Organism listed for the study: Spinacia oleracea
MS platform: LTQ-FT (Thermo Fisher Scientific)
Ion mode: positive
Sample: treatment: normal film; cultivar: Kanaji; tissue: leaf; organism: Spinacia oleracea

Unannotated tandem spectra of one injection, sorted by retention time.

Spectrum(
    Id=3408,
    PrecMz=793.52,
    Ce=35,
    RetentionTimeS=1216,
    mz_values=[747.62,750.79,764.64,774.63],
    intensity_values=[892,999,620,806]
)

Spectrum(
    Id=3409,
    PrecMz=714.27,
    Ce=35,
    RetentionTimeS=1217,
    mz_values=[360.08,561.13,643.59,678.44,697.11],
    intensity_values=[396,793,494,646,999]
)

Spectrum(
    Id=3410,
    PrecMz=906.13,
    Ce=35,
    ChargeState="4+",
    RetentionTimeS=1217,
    mz_values=[841.45,1034.35,1039.40,1053.57,1067.55,1072.79,1077.01,1082.44,1083.24,1088.46,1099.22,1109.61,1110.64,1115.34,1116.01,1121.23,1121.87,1126.37,1131.82,1132.82,1150.91,1153.51,1159.28,1160.18,1164.48,1170.29,1170.93,1524.83],
    intensity_values=[119,103,104,99,106,100,107,336,100,884,124,132,113,415,398,999,761,155,199,105,100,201,185,128,305,171,264,205]
)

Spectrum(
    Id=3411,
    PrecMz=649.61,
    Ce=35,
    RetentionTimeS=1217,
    mz_values=[360.02,473.01,561.29,633.83],
    intensity_values=[116,112,198,999]
)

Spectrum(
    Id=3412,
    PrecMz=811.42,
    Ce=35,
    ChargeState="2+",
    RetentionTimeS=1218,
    mz_values=[308.25,666.07,666.97,680.06,680.82,722.29,723.05,727.66,728.48,736.57,737.44,788.09,788.98,793.14,794.04,994.37,1065.47,1066.44,1164.44,1165.43,1166.52,1221.56,1222.47],
    intensity_values=[32,278,39,728,132,103,142,77,51,999,148,186,32,78,52,46,86,61,201,127,51,107,79]
)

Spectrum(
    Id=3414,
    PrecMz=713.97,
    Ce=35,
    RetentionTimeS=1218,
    mz_values=[360.04,561.33,678.45,689.38,690.64,695.16,697.19],
    intensity_values=[474,502,635,490,366,706,999]
)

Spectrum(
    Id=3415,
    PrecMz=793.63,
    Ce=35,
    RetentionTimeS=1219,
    mz_values=[359.94,750.64,751.25,753.66,769.20,771.22,772.37,774.47],
    intensity_values=[269,661,300,255,294,259,530,999]
)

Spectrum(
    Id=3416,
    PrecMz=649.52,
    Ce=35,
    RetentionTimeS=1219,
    mz_values=[360.10,396.57,560.88,633.87],
    intensity_values=[175,123,149,999]
)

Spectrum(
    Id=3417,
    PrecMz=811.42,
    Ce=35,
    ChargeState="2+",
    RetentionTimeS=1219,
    mz_values=[308.25,657.65,665.81,666.54,671.45,679.77,680.47,681.43,722.58,723.44,727.66,728.48,736.31,736.98,788.11,788.94,793.15,794.09,994.36,995.45,1065.39,1066.43,1164.51,1165.49,1166.51,1221.48,1222.45,1223.56],
    intensity_values=[52,45,240,279,55,654,690,51,308,62,97,50,960,999,293,73,109,75,87,51,148,88,383,230,67,208,122,43]
)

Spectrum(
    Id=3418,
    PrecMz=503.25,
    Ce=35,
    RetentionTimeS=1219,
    mz_values=[147.35,173.23,207.41,219.17,229.00,247.13,250.76,262.09,312.12,323.16,330.14,336.20,339.88,374.30,382.40,388.16,411.17,428.51,441.12,444.12,458.34,466.95,469.43,479.92,485.01,486.05,488.72,489.36],
    intensity_values=[57,134,52,102,64,62,71,153,48,59,80,79,80,142,67,139,232,113,125,48,98,142,77,101,999,93,139,50]
)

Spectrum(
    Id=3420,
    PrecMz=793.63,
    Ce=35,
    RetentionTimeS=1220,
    mz_values=[747.92,750.29,750.99,753.33,761.74,764.40,772.50,774.01,774.66],
    intensity_values=[924,538,663,369,397,620,902,540,999]
)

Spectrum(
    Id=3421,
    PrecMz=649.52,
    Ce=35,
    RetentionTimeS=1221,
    mz_values=[561.20,633.85],
    intensity_values=[198,999]
)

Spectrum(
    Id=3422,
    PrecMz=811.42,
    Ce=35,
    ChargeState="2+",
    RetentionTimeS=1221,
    mz_values=[308.22,665.88,666.52,671.95,679.77,680.47,681.47,722.60,723.42,727.70,736.28,736.98,738.02,780.37,788.04,788.90,793.21,794.05,994.39,995.38,1065.40,1066.48,1164.53,1165.50,1166.48,1221.48,1222.48,1223.48],
    intensity_values=[61,225,206,35,612,701,37,290,58,83,899,999,39,30,240,94,130,58,72,46,132,94,364,215,88,169,185,42]
)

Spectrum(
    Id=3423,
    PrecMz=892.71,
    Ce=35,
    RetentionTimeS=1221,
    mz_values=[360.01,747.71,797.21,861.29,868.76,870.86,871.59,876.40],
    intensity_values=[376,365,412,364,423,849,409,999]
)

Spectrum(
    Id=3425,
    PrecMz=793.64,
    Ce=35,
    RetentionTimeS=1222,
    mz_values=[360.05,747.56,772.32,774.31],
    intensity_values=[338,898,999,337]
)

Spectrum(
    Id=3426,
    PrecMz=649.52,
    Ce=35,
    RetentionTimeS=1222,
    mz_values=[359.99,561.00,612.11,630.65,633.21,633.83],
    intensity_values=[72,90,85,76,84,999]
)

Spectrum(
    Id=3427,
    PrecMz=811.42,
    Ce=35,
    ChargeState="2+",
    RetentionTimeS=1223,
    mz_values=[308.17,666.09,666.91,671.89,679.72,680.47,722.64,723.61,727.71,728.43,736.24,736.98,780.33,788.09,789.07,793.46,994.40,995.43,1065.41,1066.42,1136.50,1164.46,1165.49,1166.46,1221.48,1222.50,1223.47],
    intensity_values=[54,339,55,30,522,647,336,47,86,49,744,999,33,269,32,128,78,63,130,81,36,280,251,77,169,126,42]
)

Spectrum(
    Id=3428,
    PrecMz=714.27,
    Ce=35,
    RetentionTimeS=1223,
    mz_values=[360.09,561.06,643.46,696.74,697.35],
    intensity_values=[314,999,324,645,333]
)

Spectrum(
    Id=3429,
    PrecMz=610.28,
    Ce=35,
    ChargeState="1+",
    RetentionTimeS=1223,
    mz_values=[174.08,195.09,236.17,365.24,366.21,368.05,369.22,397.19,398.20,434.17,436.06,437.18,448.18,449.19,577.22,578.29,592.27],
    intensity_values=[32,184,89,134,52,124,35,927,219,33,132,31,999,232,223,77,33]
)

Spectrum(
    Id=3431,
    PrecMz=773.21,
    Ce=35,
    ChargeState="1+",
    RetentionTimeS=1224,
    mz_values=[302.15,317.05,359.16,449.13,478.98,640.89],
    intensity_values=[107,999,57,61,82,62]
)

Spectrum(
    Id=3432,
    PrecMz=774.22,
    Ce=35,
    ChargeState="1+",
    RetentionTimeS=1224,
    mz_values=[301.95,310.41,314.17,317.10,318.14,329.40,350.33,395.22,450.15,462.30,554.54,567.29,579.13,580.29,580.99,594.11,598.21,598.83,611.22,629.61,631.26,659.35,688.57,693.14,737.31,738.71,756.21,760.70],
    intensity_values=[92,253,180,833,837,91,116,171,222,99,129,247,189,388,155,138,999,122,137,380,126,94,94,107,171,246,291,92]
)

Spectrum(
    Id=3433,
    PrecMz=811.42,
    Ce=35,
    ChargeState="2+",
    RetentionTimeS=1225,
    mz_values=[665.83,666.59,679.74,680.50,722.61,723.44,727.71,736.55,737.42,788.09,793.13,793.92,994.37,1065.36,1066.44,1164.49,1165.51,1166.53,1221.46,1222.48],
    intensity_values=[131,107,330,377,161,37,70,999,129,159,72,51,44,89,56,197,136,38,100,76]
)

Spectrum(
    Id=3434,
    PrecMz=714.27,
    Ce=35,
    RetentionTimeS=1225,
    mz_values=[561.09,685.50,697.14],
    intensity_values=[999,494,990]
)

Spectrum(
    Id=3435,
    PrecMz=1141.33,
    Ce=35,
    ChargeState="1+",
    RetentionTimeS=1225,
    mz_values=[915.52,1011.49,1082.48,1083.67,1122.58,1123.61],
    intensity_values=[32,49,999,370,322,145]
)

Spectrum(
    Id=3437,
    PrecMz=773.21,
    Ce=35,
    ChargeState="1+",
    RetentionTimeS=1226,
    mz_values=[302.05,317.16,359.17,449.18,461.15,479.02,610.91,640.93],
    intensity_values=[111,999,57,71,34,67,52,69]
)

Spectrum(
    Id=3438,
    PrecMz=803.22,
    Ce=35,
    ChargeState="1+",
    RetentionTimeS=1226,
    mz_values=[331.02,332.05,347.12,389.15,479.20,491.06,508.94,670.80],
    intensity_values=[42,132,999,53,54,39,65,47]
)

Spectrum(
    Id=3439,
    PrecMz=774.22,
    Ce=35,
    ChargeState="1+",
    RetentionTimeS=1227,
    mz_values=[303.21,317.17,318.21,332.19,333.81,350.55,359.52,360.29,414.02,449.12,450.28,569.36,579.10,580.10,587.17,593.99,595.58,598.17,611.78,640.86,641.79,667.99,689.53,714.58,738.43,741.95,756.19,757.17],
    intensity_values=[108,999,875,164,148,178,90,103,114,359,170,333,91,174,175,547,237,713,204,133,223,166,308,376,256,124,309,341]
)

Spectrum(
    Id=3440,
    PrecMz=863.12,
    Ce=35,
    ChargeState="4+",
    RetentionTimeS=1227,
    mz_values=[798.24,835.07,959.41,987.64,1018.82,1020.93,1025.23,1025.89,1031.03,1031.78,1053.74,1057.95,1058.66,1063.50,1064.14,1064.82,1074.87,1075.58,1096.18,1101.74,1102.70,1107.00,1113.09,1113.80,1118.54,1438.51,1481.37,1482.43],
    intensity_values=[39,90,38,30,35,40,80,41,568,107,33,154,46,55,999,241,107,38,38,87,58,69,320,122,43,70,54,41]
)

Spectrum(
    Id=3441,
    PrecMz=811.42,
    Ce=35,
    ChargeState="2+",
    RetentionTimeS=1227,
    mz_values=[308.25,538.35,666.06,667.03,679.73,680.53,722.62,723.58,727.63,728.41,736.30,736.97,737.96,788.10,788.92,793.19,793.92,994.32,995.48,1065.40,1066.49,1164.48,1165.50,1166.59,1221.55,1222.49,1223.54,1358.63],
    intensity_values=[49,35,373,67,509,777,287,39,64,48,937,999,51,269,65,155,48,87,54,171,101,310,206,85,166,118,49,39]
)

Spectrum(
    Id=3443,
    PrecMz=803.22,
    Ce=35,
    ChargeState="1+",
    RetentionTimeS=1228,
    mz_values=[332.15,347.18,389.16,479.20,491.16,509.05,641.14,670.79],
    intensity_values=[163,999,113,92,40,49,38,67]
)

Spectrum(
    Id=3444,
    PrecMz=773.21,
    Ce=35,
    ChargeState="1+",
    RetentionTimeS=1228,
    mz_values=[302.19,317.06,359.12,449.12,461.30,478.99,611.10,640.77,754.26],
    intensity_values=[123,999,54,83,42,81,42,60,37]
)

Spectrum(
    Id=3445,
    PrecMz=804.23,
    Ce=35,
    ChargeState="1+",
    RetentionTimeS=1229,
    mz_values=[332.19,347.05,389.09,479.10,508.90,641.03,670.72],
    intensity_values=[128,999,66,54,61,39,73]
)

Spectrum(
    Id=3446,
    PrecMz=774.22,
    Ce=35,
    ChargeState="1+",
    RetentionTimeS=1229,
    mz_values=[302.40,303.38,317.15,318.21,350.54,359.07,379.73,426.47,449.26,450.38,457.37,462.21,479.00,570.22,580.41,598.40,611.01,612.29,627.49,635.52,641.75,684.29,713.68,714.58,715.73,723.34,755.33,756.38],
    intensity_values=[133,115,999,703,255,137,96,86,194,83,136,102,71,82,67,254,74,119,130,67,94,94,65,453,164,78,80,211]
)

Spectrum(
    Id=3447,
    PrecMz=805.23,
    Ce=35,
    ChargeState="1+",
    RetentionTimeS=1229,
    mz_values=[277.25,317.15,332.99,347.11,348.12,349.08,361.33,389.30,390.21,391.24,397.86,479.09,480.22,481.11,492.96,521.97,522.91,600.29,635.85,641.73,643.25,660.59,672.79,730.60,738.91,750.82,761.65,787.69],
    intensity_values=[70,118,74,999,688,672,159,188,202,83,72,211,172,190,76,293,59,130,134,129,188,91,398,66,221,146,99,255]
)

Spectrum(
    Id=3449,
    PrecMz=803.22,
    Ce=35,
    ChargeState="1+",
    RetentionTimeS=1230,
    mz_values=[332.15,347.17,389.15,479.10,491.23,508.97,640.97,670.95],
    intensity_values=[119,999,225,190,35,86,111,63]
)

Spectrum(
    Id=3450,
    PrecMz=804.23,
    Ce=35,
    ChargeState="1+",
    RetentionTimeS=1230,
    mz_values=[332.13,347.07,348.10,389.11,479.13,509.00,640.98,670.82],
    intensity_values=[134,999,173,69,66,60,40,68]
)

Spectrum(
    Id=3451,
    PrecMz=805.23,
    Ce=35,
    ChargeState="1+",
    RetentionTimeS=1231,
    mz_values=[248.16,347.02,348.14,349.08,390.95,425.14,448.20,458.36,479.37,492.15,506.50,508.34,511.21,539.34,643.10,672.96,760.34],
    intensity_values=[328,921,995,999,458,145,406,289,262,420,477,398,197,184,133,197,275]
)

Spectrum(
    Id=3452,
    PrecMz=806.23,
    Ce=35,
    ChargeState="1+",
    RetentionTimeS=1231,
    mz_values=[332.09,335.25,347.19,348.21,349.23,353.08,389.32,389.96,391.04,392.32,411.86,415.33,480.34,481.11,482.13,492.59,509.04,512.18,528.50,625.26,644.22,670.74,681.52,705.47,710.08,719.17,753.82,786.77],
    intensity_values=[253,257,327,764,919,455,187,621,219,265,215,234,999,568,284,234,243,236,299,185,448,543,195,772,253,453,376,214]
)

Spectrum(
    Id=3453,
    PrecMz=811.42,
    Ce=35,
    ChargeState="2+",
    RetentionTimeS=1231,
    mz_values=[666.08,666.83,679.78,680.44,722.59,723.36,728.02,736.58,737.43,788.06,789.00,792.78,793.59,994.36,1065.44,1066.40,1164.49,1165.45,1166.52,1221.52,1222.51,1223.43],
    intensity_values=[201,57,321,433,162,42,59,999,153,135,42,35,66,67,93,63,209,170,45,95,86,46]
)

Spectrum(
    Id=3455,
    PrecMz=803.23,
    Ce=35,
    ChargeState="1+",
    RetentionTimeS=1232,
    mz_values=[332.15,347.17,389.15,479.08,491.11,509.02,641.06,670.98],
    intensity_values=[154,999,212,148,47,96,103,48]
)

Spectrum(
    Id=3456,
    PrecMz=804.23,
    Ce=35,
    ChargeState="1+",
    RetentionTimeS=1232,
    mz_values=[332.16,333.10,347.13,348.11,389.07,479.06,508.98,640.96,670.75],
    intensity_values=[147,33,999,221,66,55,59,35,60]
)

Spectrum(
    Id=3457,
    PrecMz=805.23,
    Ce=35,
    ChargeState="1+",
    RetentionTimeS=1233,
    mz_values=[328.35,333.35,345.83,346.97,348.12,349.27,360.32,389.17,390.09,391.22,445.26,479.86,481.00,493.04,508.85,510.82,624.15,627.14,628.33,641.23,643.00,671.13,673.24,726.72,729.88,730.80,760.84],
    intensity_values=[95,103,115,856,744,673,189,168,598,546,128,801,627,288,108,278,145,91,650,271,675,180,756,965,404,999,148]
)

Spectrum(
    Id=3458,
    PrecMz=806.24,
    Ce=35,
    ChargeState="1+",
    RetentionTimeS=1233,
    mz_values=[348.30,391.20,494.19,510.32,644.13,707.64,753.00,771.56,773.62,785.11],
    intensity_values=[176,521,261,353,225,999,727,368,962,782]
)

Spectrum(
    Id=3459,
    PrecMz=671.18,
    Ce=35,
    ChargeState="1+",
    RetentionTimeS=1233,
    mz_values=[332.13,347.07,508.96],
    intensity_values=[85,999,39]
)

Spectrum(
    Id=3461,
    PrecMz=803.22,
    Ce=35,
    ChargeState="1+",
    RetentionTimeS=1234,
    mz_values=[331.98,347.10,389.15,479.17,491.20,509.06,640.99,670.91],
    intensity_values=[136,999,178,204,44,95,67,38]
)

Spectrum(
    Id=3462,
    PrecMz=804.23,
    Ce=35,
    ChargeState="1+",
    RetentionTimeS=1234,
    mz_values=[332.25,333.22,347.25,348.16,389.11,508.96,670.89],
    intensity_values=[126,37,999,243,41,40,42]
)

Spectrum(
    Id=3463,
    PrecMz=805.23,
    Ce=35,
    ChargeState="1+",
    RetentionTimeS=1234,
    mz_values=[247.26,257.06,347.16,348.35,349.23,389.09,391.25,431.13,445.15,457.40,479.26,480.09,509.21,558.11,643.14,672.10,672.80,731.11,772.82,774.69,776.40,786.71,788.92],
    intensity_values=[56,64,274,524,197,186,180,52,105,118,216,243,31,67,119,38,192,157,59,57,99,150,999]
)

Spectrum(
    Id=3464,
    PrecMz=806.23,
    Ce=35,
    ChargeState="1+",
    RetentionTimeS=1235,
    mz_values=[318.13,347.13,348.20,349.14,349.99,367.17,392.20,396.48,473.22,479.23,479.93,481.93,485.21,492.56,614.08,644.04,655.15,732.93,773.18,788.51],
    intensity_values=[102,169,942,999,300,260,148,125,196,169,523,346,275,215,200,560,237,170,267,359]
)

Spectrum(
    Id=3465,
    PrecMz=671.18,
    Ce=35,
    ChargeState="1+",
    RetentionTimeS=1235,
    mz_values=[332.14,347.20,508.96],
    intensity_values=[92,999,63]
)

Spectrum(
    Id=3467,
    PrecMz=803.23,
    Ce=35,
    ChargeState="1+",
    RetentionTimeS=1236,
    mz_values=[332.11,347.11,389.18,479.08,491.18,509.13,641.04,671.03],
    intensity_values=[160,999,185,227,48,62,93,39]
)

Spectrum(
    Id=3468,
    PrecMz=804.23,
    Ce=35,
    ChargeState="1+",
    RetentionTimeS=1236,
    mz_values=[332.12,347.13,348.09,389.16,479.10,508.85,640.95,670.79],
    intensity_values=[118,999,51,61,62,58,41,70]
)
